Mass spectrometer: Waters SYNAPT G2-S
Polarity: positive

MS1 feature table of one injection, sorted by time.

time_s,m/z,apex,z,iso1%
300,181.086,1.4e3,-,-
300,309.937,1.0e3,1,21
300,239.958,5.0e2,-,-
300,263.091,4.2e2,-,-
300,166.934,3.5e2,-,-
305,181.933,9.7e2,-,-
305,117.935,8.6e2,-,-
305,193.130,4.6e2,-,-
305,222.959,4.0e2,-,-
305,201.887,3.2e2,-,-
305,185.928,2.7e2,-,-
308,192.949,1.2e3,-,-
308,299.127,8.5e2,-,-
308,114.971,7.6e2,-,-
308,286.921,7.0e2,-,-
308,116.976,5.1e2,-,-
308,166.959,4.6e2,-,-
308,193.054,4.4e2,-,-
308,177.958,3.2e2,-,-
308,250.955,1.6e2,-,-
312,425.141,1.1e3,-,-
312,131.951,5.8e2,-,-
312,519.219,5.0e2,-,-
312,290.858,3.9e2,-,-
312,193.086,3.7e2,-,-
312,112.967,3.4e2,-,-
312,381.154,3.1e2,-,-
316,254.024,1.5e3,-,-
316,245.077,1.2e3,-,-
316,126.971,1.2e3,-,-
316,107.049,3.3e2,-,-
316,207.986,3.0e2,-,-
316,174.128,3.0e2,-,-
316,101.940,2.9e2,-,-
316,385.843,2.8e2,-,-
316,280.098,2.3e2,-,-
320,163.076,1.2e3,-,-
320,337.160,1.1e3,-,-
320,331.209,6.4e2,-,-
320,227.884,6.3e2,-,-
320,407.134,5.1e2,-,-
320,374.163,4.1e2,-,-
320,441.109,3.7e2,-,-
320,293.134,3.7e2,-,-
320,220.934,3.7e2,-,-
325,191.940,1.8e3,-,-
325,461.140,5.5e2,-,-
325,261.131,4.5e2,-,-
325,307.861,3.6e2,-,-
325,143.958,1.9e2,-,-
328,250.900,1.3e3,-,-
328,305.185,8.5e2,-,-
328,247.096,7.5e2,-,-
328,156.890,5.5e2,-,-
328,237.934,5.2e2,-,-
328,247.893,4.0e2,-,-
328,246.894,2.4e2,-,-
333,214.918,1.1e3,-,-
333,181.934,8.4e2,-,-
333,447.163,6.0e2,-,-
333,563.244,5.3e2,-,-
333,241.124,4.3e2,-,-
333,150.914,3.9e2,-,-
333,193.918,3.7e2,-,-
336,417.156,1.7e3,-,-
336,184.885,4.8e2,-,-
336,427.124,3.2e2,-,-
340,149.907,4.6e2,-,-
344,170.060,1.8e3,-,-
344,149.060,8.6e2,-,-
344,231.101,8.2e2,-,-
348,303.086,1.6e3,-,-
348,157.101,1.2e3,-,-
353,423.162,1.6e3,-,-
353,433.145,1.5e3,-,-
353,411.200,1.5e3,-,-
353,440.167,1.5e3,-,-
353,151.075,1.3e3,-,-
353,165.055,1.1e3,-,-
353,342.135,9.5e2,-,-
353,391.134,5.2e2,-,-
356,214.986,1.4e3,-,-
356,221.116,7.6e2,-,-
356,361.089,5.7e2,-,-
356,273.166,5.3e2,-,-
356,103.956,4.0e2,-,-
361,377.196,1.7e3,-,-
361,427.157,1.6e3,-,-
361,409.180,1.0e3,-,-
365,383.165,1.7e3,-,-
365,235.094,1.2e3,-,-
365,177.090,1.1e3,-,-
365,301.104,7.7e2,-,-
368,360.273,1.8e3,-,-
368,439.156,1.7e3,-,-
368,537.266,1.6e3,-,-
368,381.151,1.4e3,-,-
368,105.070,1.3e3,-,-
368,236.167,1.1e3,-,-
368,421.147,5.9e2,-,-
373,455.224,1.8e3,-,-
373,133.101,1.7e3,-,-
373,221.153,1.7e3,-,-
373,195.138,1.6e3,-,-
373,205.158,1.5e3,-,-
373,393.189,1.5e3,-,-
373,251.179,1.3e3,-,-
373,187.148,1.3e3,-,-
373,429.173,1.3e3,-,-
373,143.086,1.2e3,-,-
373,399.199,1.1e3,-,-
373,141.070,1.0e3,-,-
373,175.148,1.0e3,-,-
373,185.115,9.3e2,-,-
373,379.171,9.2e2,-,-
373,507.218,8.5e2,-,-
373,301.142,6.2e2,-,-
373,207.069,5.4e2,-,-
377,147.080,1.8e3,-,-
377,121.101,1.7e3,-,-
377,130.050,1.6e3,-,-
377,395.166,1.5e3,-,-
377,171.117,1.3e3,-,-
377,129.069,1.3e3,-,-
377,317.136,1.1e3,-,-
377,381.189,1.1e3,-,-
377,191.143,1.1e3,-,-
377,165.070,1.1e3,-,-
377,118.065,9.7e2,-,-
377,233.079,9.2e2,-,-
377,259.132,9.0e2,-,-
377,203.143,8.8e2,-,-
377,225.164,8.8e2,-,-
377,169.101,7.9e2,-,-
377,159.080,6.7e2,-,-
377,152.986,6.7e2,-,-
377,152.062,6.6e2,-,-
381,409.144,1.4e3,-,-
381,169.123,1.1e3,-,-
381,189.127,1.0e3,-,-
381,301.074,9.0e2,-,-
381,495.219,6.5e2,-,-
381,196.976,6.4e2,-,-
381,199.111,6.1e2,-,-
381,443.127,5.6e2,-,-
385,135.081,1.6e3,-,-
385,509.234,1.3e3,-,-
385,409.185,1.0e3,-,-
385,177.128,8.9e2,-,-
385,450.183,8.8e2,-,-
385,525.228,7.9e2,-,-
385,499.250,7.9e2,-,-
385,275.200,7.9e2,-,-
385,399.161,7.1e2,-,-
385,511.212,7.0e2,-,-
390,427.193,1.7e3,-,-
390,261.147,1.7e3,-,-
390,239.164,1.5e3,-,-
390,107.086,1.3e3,-,-
390,411.235,1.3e3,-,-
390,247.169,1.2e3,-,-
390,459.223,1.2e3,-,-
390,503.186,1.1e3,-,-
390,201.164,1.1e3,-,-
390,553.259,1.0e3,-,-
390,205.122,1.0e3,-,-
390,375.140,9.8e2,-,-
390,163.112,9.8e2,-,-
390,414.181,9.2e2,-,-
390,335.220,8.9e2,-,-
390,155.086,8.6e2,-,-
390,379.174,7.5e2,-,-
393,245.153,1.6e3,-,-
393,263.163,1.2e3,-,-
393,349.163,1.1e3,-,-
393,217.159,1.1e3,-,-
393,305.136,1.1e3,-,-
393,397.183,1.1e3,-,-
393,344.188,1.1e3,-,-
393,109.101,1.0e3,-,-
393,173.096,8.6e2,-,-
393,557.293,7.8e2,-,-
393,273.115,7.7e2,-,-
393,333.168,7.2e2,-,-
397,233.117,1.6e3,-,-
397,595.347,1.5e3,-,-
397,233.154,1.4e3,-,-
397,421.183,1.3e3,-,-
397,277.216,1.1e3,-,-
397,219.174,7.2e2,-,-
397,333.206,6.7e2,-,-
402,543.313,1.8e3,-,-
402,467.189,1.8e3,-,-
402,193.122,1.7e3,-,-
402,305.173,1.7e3,-,-
402,189.164,1.7e3,-,-
402,235.170,1.6e3,-,-
402,303.158,1.2e3,-,-
402,307.189,1.2e3,-,-
402,175.112,1.1e3,-,-
